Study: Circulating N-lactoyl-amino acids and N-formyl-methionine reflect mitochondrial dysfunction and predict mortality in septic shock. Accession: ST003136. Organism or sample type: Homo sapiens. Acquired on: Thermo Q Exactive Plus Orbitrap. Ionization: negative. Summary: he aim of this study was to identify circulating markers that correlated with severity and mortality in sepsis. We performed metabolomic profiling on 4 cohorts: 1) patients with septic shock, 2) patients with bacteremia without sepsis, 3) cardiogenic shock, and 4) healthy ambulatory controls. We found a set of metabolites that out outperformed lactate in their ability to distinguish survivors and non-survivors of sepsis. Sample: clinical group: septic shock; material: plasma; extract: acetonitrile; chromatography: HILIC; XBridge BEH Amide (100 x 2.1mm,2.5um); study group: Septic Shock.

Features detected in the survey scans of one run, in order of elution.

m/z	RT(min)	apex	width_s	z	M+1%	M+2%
341.170	1.75	1.7e5	6	2	38	-
540.366	1.75	6.0e4	5	-	-	-
243.899	1.77	1.9e5	7	-	-	-
161.914	1.77	1.2e5	12	-	-	-
245.895	1.77	7.1e4	7	-	-	-
129.072	1.77	7.0e4	8	-	-	-
110.976	1.77	6.8e4	11	-	-	-
820.557	1.77	4.5e4	11	-	-	-
225.008	1.77	4.2e4	11	-	-	-
476.278	1.79	8.2e5	7	1	25	-
129.052	1.79	3.9e5	13	-	-	-
191.056	1.79	1.4e5	12	-	-	-
162.940	1.79	8.7e4	11	-	-	-
92.026	1.79	6.5e4	13	-	-	-
821.566	1.79	5.0e4	10	-	-	-
847.582	1.79	5.0e4	12	-	-	-
870.677	1.79	4.5e4	14	-	-	-
871.689	1.79	4.2e4	37	-	-	-
452.279	1.81	3.0e5	7	1	25	-
263.023	1.81	1.4e5	16	-	-	-
545.064	1.81	1.2e5	7	-	-	-
153.019	1.81	1.0e5	19	-	-	-
169.018	1.81	9.6e4	14	-	-	-
214.033	1.81	8.4e4	8	-	-	-
180.055	1.81	7.9e4	13	-	-	-
526.315	1.81	7.4e4	6	-	-	-
764.557	1.81	6.2e4	6	-	-	-
547.061	1.81	4.6e4	6	-	-	-
425.123	1.81	4.0e4	13	-	-	-
885.550	1.83	9.9e4	7	-	-	-
733.550	1.83	9.8e4	8	-	-	-
142.095	1.83	7.4e4	14	-	-	-
216.078	1.83	7.0e4	14	-	-	-
164.018	1.83	6.5e4	20	-	-	-
398.124	1.83	5.1e4	13	-	-	-
172.088	1.83	4.7e4	14	-	-	-
747.566	1.83	4.5e4	7	-	-	-
287.045	1.83	4.2e4	12	-	-	-
394.056	1.85	6.8e5	10	1	14	4
117.030	1.85	5.4e5	12	-	-	-
